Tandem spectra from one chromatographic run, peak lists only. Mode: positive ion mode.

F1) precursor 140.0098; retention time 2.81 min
mass/charge	height (%)
73.1011	23
78.9960	24
79.0221	32
80.9927	26
97.0074	100
99.0081	52
108.9648	17
110.0046	28
118.9929	22
124.9603	47

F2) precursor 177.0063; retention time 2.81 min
mass/charge	height (%)
86.0020	25
86.9992	9
95.0090	100
96.0063	26
104.0146	37
116.0061	21
117.0031	12
118.0004	11
126.0095	9
147.0057	11

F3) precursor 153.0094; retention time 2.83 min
mass/charge	height (%)
78.9971	74
92.0085	12
97.0067	100
101.0157	19
109.0109	29
110.0188	19
118.0191	33
122.9692	28
123.0171	12
141.0161	21

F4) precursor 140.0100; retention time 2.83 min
mass/charge	height (%)
78.9935	26
90.9885	14
95.9617	12
97.0060	43
99.0039	100
106.9542	12
110.0065	25
122.9998	14
124.9642	44
125.0005	36

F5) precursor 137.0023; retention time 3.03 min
mass/charge	height (%)
76.9976	5
77.9875	21
86.0036	20
86.9922	57
95.0092	100
95.9986	77
97.0074	8
99.0084	8
104.0141	31
116.0063	22

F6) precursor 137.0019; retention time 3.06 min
mass/charge	height (%)
76.9958	10
77.9871	45
86.0029	18
86.9922	80
95.0096	100
95.9990	88
97.0024	16
104.0139	58
108.0107	10
116.0068	18

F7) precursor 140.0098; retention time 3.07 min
mass/charge	height (%)
80.9903	34
88.9861	32
97.0077	100
99.0045	64
101.9935	15
106.9919	17
109.0103	18
119.0189	16
124.9672	84
137.9443	17

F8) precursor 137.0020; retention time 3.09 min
mass/charge	height (%)
77.9876	37
86.0034	31
86.9937	43
95.0096	100
95.9979	51
97.0050	9
104.0151	55
116.0059	17
118.9468	8
125.0092	10

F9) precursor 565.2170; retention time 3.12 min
mass/charge	height (%)
103.0552	24
114.1148	3
131.0493	100
132.0564	11
147.0465	3
168.9634	3
399.1653	6
417.1394	4
547.2094	14
565.2216	12

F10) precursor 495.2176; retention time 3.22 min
mass/charge	height (%)
109.0981	29
203.0216	29
219.0195	59
222.0486	31
237.0273	100
275.0428	47
279.0415	44
293.0540	32
383.0843	91
425.3408	28

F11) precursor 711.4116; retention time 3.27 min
mass/charge	height (%)
79.0206	100
83.0441	8
85.0291	9
129.0542	16
163.1509	7
189.1636	7
229.1962	7
423.3293	12
469.3352	38
470.3424	13

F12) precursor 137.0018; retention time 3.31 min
mass/charge	height (%)
74.0114	7
77.9881	27
86.0041	13
86.9920	67
95.0095	100
95.9995	77
97.0046	9
99.0030	7
104.0147	41
116.0028	12

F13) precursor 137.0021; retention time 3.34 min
mass/charge	height (%)
77.9886	14
86.0028	33
86.9930	100
88.0015	12
95.0092	95
95.9978	68
99.0083	9
104.0148	63
116.0047	8
125.0111	5

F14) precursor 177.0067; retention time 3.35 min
mass/charge	height (%)
86.0034	30
86.9949	14
95.0088	100
96.0054	29
97.0043	10
104.0143	53
105.0141	9
116.0052	30
117.0031	15
125.0110	10

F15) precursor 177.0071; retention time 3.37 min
mass/charge	height (%)
86.0027	30
86.9954	14
95.0091	100
96.0073	32
97.0035	13
104.0141	52
105.0123	14
116.0058	21
117.0030	14
146.0078	13

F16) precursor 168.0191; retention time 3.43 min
mass/charge	height (%)
87.0201	15
100.0020	78
101.0014	23
101.9988	23
108.0172	100
109.0092	39
110.0096	15
111.0016	15
120.9811	19
138.0188	47

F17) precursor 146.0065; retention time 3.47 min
mass/charge	height (%)
72.9370	38
73.9380	41
86.0042	46
86.9837	39
90.9494	63
95.0127	34
95.9982	100
104.0126	77
129.0118	50
134.9157	32

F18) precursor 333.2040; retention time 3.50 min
mass/charge	height (%)
105.0236	14
125.0986	8
160.0245	8
194.9275	18
200.8752	9
215.9874	9
237.0161	8
237.1054	8
254.9636	10
333.2015	100

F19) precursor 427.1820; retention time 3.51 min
mass/charge	height (%)
243.0859	46
267.0806	22
269.1173	35
273.1014	22
285.1033	52
287.1137	100
303.0956	25
349.1742	64
367.1761	49
368.1726	25

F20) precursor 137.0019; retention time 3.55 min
mass/charge	height (%)
77.9874	14
78.9910	8
86.0036	17
86.9926	78
88.0001	18
95.0088	84
95.9991	100
96.9995	20
104.0134	57
125.0127	8

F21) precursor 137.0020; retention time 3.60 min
mass/charge	height (%)
77.9871	30
86.0035	50
86.9922	85
87.9273	13
87.9979	10
95.0093	99
95.9989	100
101.9797	7
104.0137	59
116.0068	15

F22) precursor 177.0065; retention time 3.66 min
mass/charge	height (%)
86.0031	36
86.9951	17
95.0087	100
96.0066	29
104.0144	49
105.0138	17
116.0063	31
117.0038	17
126.0090	15
147.0041	15

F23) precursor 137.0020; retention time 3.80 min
mass/charge	height (%)
71.0060	5
76.9990	11
77.9853	16
86.0039	36
86.9925	68
87.9954	18
95.0092	100
95.9986	96
102.9528	14
104.0149	48

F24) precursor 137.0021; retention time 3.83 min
mass/charge	height (%)
76.9973	7
86.0030	7
86.9920	74
90.0009	6
95.0092	100
95.9983	69
97.0010	8
102.9528	7
104.0147	26
125.0113	6

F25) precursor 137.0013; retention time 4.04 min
mass/charge	height (%)
77.9874	28
81.9943	3
86.0029	26
86.9928	34
88.8735	3
95.0094	100
95.9983	53
104.0147	28
116.0131	6
125.0110	11

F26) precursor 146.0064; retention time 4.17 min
mass/charge	height (%)
78.0635	21
79.0114	17
86.0022	17
90.9481	15
95.0079	100
95.9959	8
104.0149	90
116.0476	9
136.9138	15

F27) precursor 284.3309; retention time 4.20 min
mass/charge	height (%)
85.1018	4
105.0338	15
118.9937	4
129.0007	6
135.0348	4
155.0179	4
254.7367	4
275.0788	6
284.3302	100

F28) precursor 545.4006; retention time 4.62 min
mass/charge	height (%)
95.0889	2
119.0857	3
137.1318	2
254.1968	2
321.3003	2
349.1811	2
446.4777	2
510.4676	3
528.4760	6
545.4059	100

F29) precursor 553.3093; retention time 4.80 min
mass/charge	height (%)
225.0432	9
251.0468	95
252.0512	11
307.1088	51
363.1720	100
364.1758	15
419.2375	66
420.2341	10
475.2975	34
476.3066	8

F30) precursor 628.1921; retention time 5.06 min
mass/charge	height (%)
73.0461	21
91.0569	26
223.0640	46
225.0432	89
285.0100	62
299.0621	100
300.0634	21
355.0702	88
356.0709	19
371.1026	41

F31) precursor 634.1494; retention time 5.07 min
mass/charge	height (%)
73.0505	2
169.0504	2
213.0462	2
226.0689	4
228.0415	2
335.2682	2
359.0641	2
478.2617	2
632.2196	2
634.1533	100

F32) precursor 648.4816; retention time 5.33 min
mass/charge	height (%)
145.0983	4
282.3166	71
283.3214	16
298.3109	100
299.3156	16
322.3123	11
323.3132	3
324.3263	3
630.4716	3
648.4854	60

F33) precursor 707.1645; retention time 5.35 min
mass/charge	height (%)
150.0478	1
224.0639	1
225.0472	1
227.0398	1
288.0088	1
299.0641	1
301.0540	1
357.0800	1
359.0645	1
707.1732	100

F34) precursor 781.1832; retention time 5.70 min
mass/charge	height (%)
223.0666	4
224.0801	2
227.0385	4
301.0703	4
302.0646	3
355.0643	3
357.0569	2
359.0674	3
373.0974	3
781.1877	100

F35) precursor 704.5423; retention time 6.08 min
mass/charge	height (%)
145.1014	10
183.1159	4
336.3675	4
338.3779	67
339.3810	11
354.3741	100
355.3762	30
356.3758	5
378.3737	12
704.5500	69

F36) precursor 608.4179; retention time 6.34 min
mass/charge	height (%)
135.0003	1
200.0699	1
227.0355	1
301.0680	2
305.0915	1
336.9213	1
374.0326	1
533.2878	1
552.9261	1
608.4244	100

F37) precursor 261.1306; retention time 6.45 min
mass/charge	height (%)
92.9482	5
118.9649	6
128.0629	5
148.0890	5
192.8734	4
194.0101	11
205.7835	5
215.0824	5
228.8945	6
261.1322	100

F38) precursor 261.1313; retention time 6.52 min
mass/charge	height (%)
81.0678	6
109.9431	4
138.9521	5
146.0733	7
151.1136	5
154.9463	8
171.0009	10
172.0417	4
194.0103	10
261.1323	100

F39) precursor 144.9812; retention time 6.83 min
mass/charge	height (%)
76.9316	3
80.9373	4
98.9519	10
103.9552	4
121.9391	3
121.9658	100
122.9702	4
131.9619	15

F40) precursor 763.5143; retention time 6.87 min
mass/charge	height (%)
101.0707	100
102.0742	6
102.0918	2
102.1277	23
648.2856	2
685.4444	17
686.4472	9

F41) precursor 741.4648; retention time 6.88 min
mass/charge	height (%)
383.1411	30
439.2056	46
440.2148	12
495.2676	80
496.2712	23
551.3315	49
607.3937	60
608.3987	23
663.4587	100
664.4609	34

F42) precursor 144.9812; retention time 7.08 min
mass/charge	height (%)
98.9514	13
121.9659	100
123.9656	6
131.9607	36
133.8212	7

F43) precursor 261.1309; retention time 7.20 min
mass/charge	height (%)
82.9476	8
103.0554	6
122.0631	5
149.0718	5
160.1178	9
172.9613	5
180.9714	6
189.0052	7
194.0117	17
261.1304	100

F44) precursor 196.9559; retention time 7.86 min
mass/charge	height (%)
72.9353	10
86.9434	34
120.9403	11
125.0072	10
126.9703	11
134.9551	100
136.9536	10
145.9961	13
152.9661	71
168.9680	20

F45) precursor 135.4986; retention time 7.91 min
mass/charge	height (%)
70.9574	34
72.9368	87
77.0037	37
86.9920	93
90.9473	73
95.0077	77
95.9990	100
100.9457	33
104.0114	58
108.9584	61

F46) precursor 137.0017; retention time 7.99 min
mass/charge	height (%)
77.9880	20
86.0033	27
86.9923	75
87.9923	10
95.0088	100
95.9996	66
97.0020	8
104.0142	40
116.0074	13
125.0113	11

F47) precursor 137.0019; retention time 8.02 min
mass/charge	height (%)
77.9876	26
86.0013	15
86.9923	84
87.9284	7
95.0088	100
95.9985	62
97.0031	8
104.0149	54
116.0055	15
125.0121	5

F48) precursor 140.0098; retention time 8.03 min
mass/charge	height (%)
78.9966	20
80.9927	34
90.9885	10
97.0064	100
99.0037	68
106.9542	14
107.9425	11
110.0110	24
124.9670	57
132.1666	12

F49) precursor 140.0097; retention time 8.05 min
mass/charge	height (%)
78.9957	100
80.9926	37
88.9932	40
97.0073	62
99.0035	95
110.0087	39
116.9715	29
118.9954	19
124.9634	45
125.9743	22

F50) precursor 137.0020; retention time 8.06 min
mass/charge	height (%)
77.9871	17
86.0022	25
86.9927	92
87.9976	11
95.0091	100
95.9990	82
97.0000	14
104.0142	48
116.0069	23
125.0118	12

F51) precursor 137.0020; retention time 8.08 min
mass/charge	height (%)
76.9989	11
77.9881	34
86.0026	47
86.9930	77
95.0087	100
95.9980	69
104.0149	41
108.0122	7
116.0065	11
125.0096	8

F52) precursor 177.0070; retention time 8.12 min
mass/charge	height (%)
86.0030	20
86.9960	23
95.0096	100
96.0061	30
97.0052	12
104.0144	69
105.0115	11
116.0061	24
117.0031	22
125.0116	9

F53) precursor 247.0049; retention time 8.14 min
mass/charge	height (%)
125.0007	20
140.9969	23
143.0132	59
143.9843	45
153.8946	25
159.0073	100
168.9920	35
171.9033	33
186.9310	52
187.0024	64

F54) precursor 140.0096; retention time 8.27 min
mass/charge	height (%)
78.9968	53
88.9926	23
97.0072	100
99.0036	94
106.9552	17
117.0140	18
124.9658	26
125.9716	62
127.0032	15
127.9516	25

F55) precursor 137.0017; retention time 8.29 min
mass/charge	height (%)
76.9984	10
77.9870	51
86.0008	41
86.9920	83
95.0086	90
95.9985	100
97.0105	10
104.0150	63
107.9904	10
116.0063	13

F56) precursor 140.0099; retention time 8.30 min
mass/charge	height (%)
78.9926	36
97.0076	100
99.0019	58
108.9708	29
110.0088	36
117.0152	28
120.9859	32
122.9708	56
124.9623	33
125.0037	28

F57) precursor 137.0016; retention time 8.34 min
mass/charge	height (%)
77.9881	28
86.0047	8
86.9925	95
90.9451	11
95.0091	96
95.9980	100
97.0049	8
104.0137	59
116.0071	13
125.0112	16

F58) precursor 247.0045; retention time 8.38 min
mass/charge	height (%)
125.0004	29
140.9969	20
143.0117	45
143.9828	30
153.8950	23
159.0076	100
168.9908	22
171.9057	35
186.9288	32
187.0018	48

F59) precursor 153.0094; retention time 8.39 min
mass/charge	height (%)
78.9969	29
88.9905	10
90.9472	21
97.0081	100
101.0141	32
104.9960	12
110.0180	17
118.0156	17
123.0094	14
140.9788	26

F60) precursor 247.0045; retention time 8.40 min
mass/charge	height (%)
125.0012	20
140.9975	31
143.0122	67
143.9834	24
159.0081	90
168.9187	25
168.9924	32
171.9041	29
186.9273	47
187.0016	100

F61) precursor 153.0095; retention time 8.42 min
mass/charge	height (%)
72.9370	22
78.9964	27
97.0076	100
101.0158	27
104.9943	29
108.9884	22
123.0098	26
140.9801	37
141.0189	29
141.9856	14

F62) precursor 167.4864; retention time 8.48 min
mass/charge	height (%)
72.9350	26
79.0228	25
100.0010	59
102.0000	100
108.0164	26
111.0064	35
123.9904	24
134.9563	50
138.9909	23
152.9655	33

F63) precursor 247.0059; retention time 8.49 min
mass/charge	height (%)
125.0016	18
140.9955	18
143.0123	57
143.9845	36
153.8934	13
159.0074	100
168.9932	20
171.9050	25
186.9285	38
187.0015	46

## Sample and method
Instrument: Maxis II HD Bruker q-TOF
Study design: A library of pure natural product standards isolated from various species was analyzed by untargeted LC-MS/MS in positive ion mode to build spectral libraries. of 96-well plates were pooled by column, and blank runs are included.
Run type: standard
Study: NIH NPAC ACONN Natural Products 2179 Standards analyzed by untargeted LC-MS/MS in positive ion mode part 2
